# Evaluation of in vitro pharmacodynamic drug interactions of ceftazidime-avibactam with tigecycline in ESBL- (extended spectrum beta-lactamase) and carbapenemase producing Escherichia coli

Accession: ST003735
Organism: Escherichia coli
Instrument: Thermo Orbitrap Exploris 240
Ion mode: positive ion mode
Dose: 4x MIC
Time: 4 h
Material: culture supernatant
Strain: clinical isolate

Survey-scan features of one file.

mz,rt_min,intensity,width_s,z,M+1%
535.2270,6.81,1.1e6,13,-,-
171.1127,6.81,1.1e6,9,-,-
483.2421,6.81,5.4e5,6,-,-
461.2602,6.83,4.8e6,6,1,22
228.1453,6.83,3.4e6,7,1,12
330.2021,6.83,2.7e6,7,1,15
516.2185,6.83,1.8e6,5,-,-
274.1760,6.84,5.2e6,5,1,12
286.2122,6.84,2.7e6,7,1,20
223.1076,6.84,1.1e6,7,-,-
199.1440,6.84,1.1e6,5,-,-
339.1659,6.84,8.0e5,6,-,-
313.1326,6.84,7.7e5,7,-,-
568.3082,6.84,7.6e5,11,-,-
365.1793,6.86,2.0e6,7,-,-
412.1898,6.86,1.4e6,5,-,-
142.0861,6.86,8.3e5,16,-,-
381.1530,6.86,7.9e5,9,-,-
570.3239,6.86,7.8e5,8,-,-
555.3130,6.86,7.7e5,14,-,-
508.2487,6.86,5.8e5,24,-,-
241.1181,6.86,5.8e5,5,-,-
413.2028,6.86,5.6e5,7,-,-
158.0922,6.87,6.9e6,5,-,-
318.1446,6.87,6.4e6,8,-,-
116.0653,6.87,2.6e6,10,-,-
116.0758,6.87,2.3e6,8,-,-
116.0641,6.87,2.0e6,6,-,-
116.0771,6.87,1.5e6,11,-,-
74.0784,6.87,1.0e6,9,-,-
72.0795,6.87,9.3e5,9,-,-
68.0494,6.87,7.7e5,12,-,-
417.2340,6.87,7.7e5,9,-,-
116.0600,6.87,6.4e5,16,-,-
685.3870,6.87,6.3e5,4,-,-
631.3655,6.87,5.6e5,9,-,-
640.3545,6.89,5.9e6,6,1,32
117.0674,6.89,5.3e6,15,-,-
213.1597,6.89,4.6e6,6,1,13
741.3998,6.89,4.6e6,6,1,32
702.4024,6.89,4.3e6,6,1,41
398.1686,6.89,4.1e6,6,1,18
185.1647,6.89,2.1e6,6,-,-
475.2758,6.89,2.1e6,6,-,-
677.3494,6.89,1.2e6,6,-,-
182.0811,6.89,1.2e6,5,-,-
361.2098,6.89,1.0e6,4,-,-
70.0569,6.89,8.4e5,12,-,-
247.1287,6.89,7.6e5,6,-,-
148.0603,6.89,7.1e5,6,-,-
592.3548,6.89,5.7e5,6,-,-
121.0872,6.90,6.0e6,16,-,-
572.3284,6.90,3.4e6,6,1,42
143.1178,6.90,2.4e6,11,1,17
228.4169,6.90,1.3e6,17,-,-
746.4278,6.90,1.1e6,6,1,62
638.3385,6.90,9.3e5,4,-,-
412.2188,6.90,5.8e5,10,-,-
243.1701,6.90,5.6e5,25,-,-
184.1330,6.90,5.5e5,11,-,-
458.1918,6.92,3.7e6,6,1,20
739.3838,6.92,1.4e6,6,-,-
319.1480,6.92,1.0e6,9,-,-
71.0620,6.92,6.5e5,16,-,-
521.2713,6.92,5.5e5,8,-,-
116.0872,6.94,4.2e6,8,-,-
700.3861,6.94,1.9e6,5,1,29
116.0781,6.94,1.3e6,10,-,-
228.4185,6.94,1.1e6,8,-,-
715.3862,6.95,5.3e6,4,1,37
380.1790,6.95,3.8e6,6,1,26
116.0545,6.95,2.5e6,6,-,-
570.3122,6.95,1.7e6,5,-,-
70.0637,6.95,1.6e6,8,-,-
396.1529,6.95,1.2e6,5,-,-
737.3676,6.95,8.8e5,4,-,-
116.0820,6.95,8.6e5,10,-,-
359.1939,6.95,8.3e5,5,-,-
515.2817,6.95,8.0e5,5,-,-
346.1971,6.97,4.0e6,5,1,19
187.1076,6.97,3.6e6,19,-,-
116.0877,6.97,3.1e6,3,-,-
116.0540,6.97,2.5e6,10,-,-
409.2057,6.97,1.5e6,14,-,-
744.4125,6.97,1.4e6,5,1,30
271.1287,6.97,1.2e6,5,-,-
503.2709,6.97,7.7e5,5,-,-
425.1795,6.97,5.8e5,19,-,-
116.1040,6.98,9.0e5,5,-,-
366.1770,7.00,1.8e6,7,1,17
442.1972,7.00,1.4e6,6,1,32
237.0869,7.01,5.9e6,10,-,-
275.1236,7.01,1.6e6,5,-,-
195.0875,7.01,1.5e6,12,-,-
240.1341,7.01,1.2e6,9,-,-
451.2184,7.01,1.2e6,5,1,32
513.2374,7.01,7.7e5,8,-,-
103.0389,7.03,6.1e5,5,-,-
495.2447,7.04,2.0e6,5,1,26
400.2188,7.04,1.8e6,8,1,16
